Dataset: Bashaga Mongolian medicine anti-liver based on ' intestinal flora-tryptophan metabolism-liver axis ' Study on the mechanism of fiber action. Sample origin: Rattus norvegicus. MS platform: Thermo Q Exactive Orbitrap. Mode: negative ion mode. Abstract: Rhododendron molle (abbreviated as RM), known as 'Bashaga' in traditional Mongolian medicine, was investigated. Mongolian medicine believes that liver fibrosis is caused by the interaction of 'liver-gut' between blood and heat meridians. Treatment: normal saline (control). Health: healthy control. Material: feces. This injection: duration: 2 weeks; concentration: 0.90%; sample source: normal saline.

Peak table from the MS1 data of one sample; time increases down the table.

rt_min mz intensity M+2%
5.31 265.1445 3.7e5 -
5.31 164.8351 3.6e5 -
5.31 527.1867 3.0e5 -
5.31 544.1771 3.0e5 -
5.31 185.8648 2.9e5 -
5.31 477.3223 2.4e5 -
5.31 153.8989 2.4e5 -
5.31 135.9698 2.4e5 -
5.31 605.2030 2.4e5 -
5.31 224.8030 2.4e5 -
5.31 571.1956 2.2e5 -
5.31 191.9455 2.2e5 -
5.31 159.8777 2.0e5 -
5.31 554.1235 1.9e5 36
5.31 622.1926 1.7e5 -
5.31 578.2199 1.7e5 -
5.31 136.8620 1.6e5 -
5.31 499.3067 1.6e5 -
5.31 311.1500 1.6e5 -
5.31 552.1272 1.5e5 -
5.31 161.8747 1.4e5 -
5.31 129.9746 1.2e5 -
5.31 582.2145 1.2e5 -
5.31 158.8457 1.1e5 -
5.31 541.2117 9.8e4 -
5.31 423.1849 8.7e4 -
5.31 411.2351 8.7e4 -
5.31 573.1967 8.4e4 -
5.31 356.0472 8.3e4 -
5.31 591.3187 8.1e4 -
5.31 383.2433 7.4e4 -
5.31 211.8820 7.3e4 -
5.31 505.2652 7.1e4 -
5.31 159.8857 6.8e4 -
5.31 177.8438 6.7e4 -
5.31 656.4457 6.3e4 -
5.31 328.0521 6.2e4 -
5.31 493.2952 5.9e4 -
5.31 476.1046 5.2e4 -
5.31 216.8839 4.4e4 -
5.31 509.3303 2.8e4 -
5.34 549.1039 3.2e5 -
5.34 393.1954 2.8e5 -
5.34 450.3309 1.2e5 -
5.34 177.0912 1.1e5 -
5.34 459.1148 9.3e4 -
5.34 535.2736 6.5e4 -
5.34 321.1130 6.5e4 -
5.34 657.4574 5.6e4 -
5.34 179.8410 5.1e4 -
5.38 459.1791 2.8e5 -
5.38 325.2020 2.3e5 -
5.38 269.1759 2.0e5 -
5.38 449.2910 1.9e5 -
5.38 491.3009 1.8e5 -
5.38 503.3387 1.8e5 -
5.38 897.4851 1.0e5 -
5.38 656.3293 1.0e5 -
5.38 553.3202 9.8e4 -
5.38 659.3174 6.2e4 -
5.38 557.3697 5.2e4 -
5.41 695.2744 4.4e5 -
5.41 721.4294 4.1e5 11
5.41 212.8841 3.9e5 -
5.41 649.2692 3.1e5 -
5.41 501.3225 2.9e5 -
5.41 921.4851 2.6e5 -
5.41 497.2943 2.2e5 -
5.41 486.3180 1.8e5 -
5.41 166.8908 1.7e5 -
5.41 120.8976 1.6e5 -
5.41 633.3248 1.5e5 -
5.41 487.1738 1.5e5 -
5.41 738.2573 1.2e5 -
5.41 533.3479 8.4e4 -
5.41 622.2664 7.7e4 -
5.41 443.2805 7.0e4 -
5.41 685.2905 6.1e4 -
5.41 385.2388 5.8e4 -
5.41 122.0235 3.4e4 -
5.41 543.2633 2.6e4 -
5.45 631.3269 4.6e5 -
5.45 188.8939 3.1e5 -
5.45 680.3277 2.3e5 -
5.45 712.2648 2.2e5 -
5.45 407.2108 2.0e5 -
5.45 549.2526 1.4e5 -
5.45 403.2489 1.3e5 -
5.45 399.1845 1.0e5 -
5.45 781.5605 8.3e4 -
5.45 142.8674 7.2e4 -
5.45 355.2490 6.8e4 -
5.45 184.9015 6.6e4 -
5.45 585.4011 4.7e4 -
5.45 145.9406 2.0e4 -
5.49 103.9189 4.6e5 -
5.49 193.9100 3.4e5 -
5.49 523.3278 1.5e5 -
5.49 731.4955 1.3e5 -
5.49 375.1944 1.3e5 -
5.49 196.9059 1.2e5 -
5.49 651.2225 8.8e4 -
5.49 315.2179 5.9e4 -
5.49 387.2756 4.8e4 -
5.49 499.3269 3.9e4 -
5.49 773.3803 1.9e4 -
5.52 519.2788 3.3e5 -
5.52 309.2072 2.8e5 -
5.52 617.2417 1.1e5 -
5.52 671.3472 1.0e5 -
5.52 494.3206 4.8e4 -
5.52 127.0137 4.4e4 -
5.52 507.3688 4.2e4 -
5.52 495.3694 3.5e4 -
5.56 510.3259 3.0e5 -
5.56 489.3587 1.7e5 -
5.56 891.4741 1.5e5 -
5.56 465.2976 1.4e5 -
5.56 377.2336 1.4e5 -
5.56 457.2961 1.1e5 -
5.56 349.2151 8.1e4 -
5.56 451.2163 7.4e4 -
5.56 698.9099 4.9e4 -
5.56 311.1501 4.1e4 -
5.56 492.3417 4.0e4 -
5.56 567.2988 3.4e4 -
5.56 475.2695 3.4e4 -
5.56 287.7464 3.1e4 -
5.59 221.1542 3.5e5 -
5.59 279.1602 1.5e5 -
5.59 361.1634 1.5e5 -
5.59 552.1895 1.4e5 -
5.59 578.1821 1.3e5 -
5.59 251.2014 1.1e5 -
5.59 475.3444 1.1e5 -
5.59 365.2333 1.0e5 -
5.59 552.1083 9.5e4 -
5.59 569.1803 8.4e4 -
5.59 525.1712 6.8e4 -
5.59 525.2880 6.5e4 -
5.59 158.9776 6.2e4 -
5.59 603.1869 5.7e4 -
5.59 542.1620 5.6e4 -
5.59 363.2178 4.9e4 -
5.59 477.3586 4.8e4 -
5.59 620.1765 4.4e4 -
5.59 373.2597 4.0e4 -
5.63 449.3275 4.0e5 -
5.63 463.3433 1.5e5 -
5.63 456.2429 1.1e5 -
5.63 455.2807 6.8e4 -
5.67 513.3432 7.3e4 -
5.67 349.2019 6.1e4 -
5.67 386.2912 5.5e4 -
5.67 405.1950 5.5e4 -
5.67 305.1760 4.4e4 -
5.67 483.3318 4.1e4 -
5.67 231.8944 3.2e4 -
5.67 205.9227 2.9e4 -
5.70 349.2385 2.0e5 -
5.70 381.2263 1.4e5 -
5.70 361.2054 1.2e5 -
5.70 529.2839 6.8e4 -
5.70 243.1963 4.3e4 -
5.70 533.3483 3.4e4 -
5.70 134.0460 3.1e4 -
5.70 435.3121 3.1e4 -
5.74 371.1535 3.0e5 -
5.74 485.3274 2.9e5 -
5.74 363.2543 2.2e5 -
5.74 419.2921 7.0e4 -
5.74 207.1384 6.4e4 -
5.74 401.2810 6.0e4 -
5.74 383.2427 4.9e4 -
5.74 478.3253 3.4e4 -
5.74 359.2261 3.3e4 -
5.74 506.3204 2.8e4 -
5.77 495.2782 2.3e5 -
5.77 748.3881 1.7e5 -
5.77 539.3048 1.3e5 -
5.77 351.1848 1.2e5 -
5.77 293.2124 7.6e4 -
5.77 281.1759 6.5e4 -
5.77 325.1659 6.5e4 -
5.77 460.2765 6.1e4 -
5.77 179.9354 3.7e4 -
5.77 467.3015 3.1e4 -
5.77 125.8978 2.7e4 -
5.77 207.1023 2.6e4 -
5.81 241.9100 5.5e4 -
5.81 101.9235 3.3e4 -
5.85 505.3540 3.4e5 -
5.85 671.3496 2.2e5 -
5.85 495.3335 1.7e5 -
5.85 621.4003 1.1e5 -
5.85 391.1620 1.0e5 -
5.85 211.1334 9.9e4 -
5.85 427.2617 7.9e4 -
5.85 372.1668 7.0e4 -
5.85 357.2650 6.9e4 -
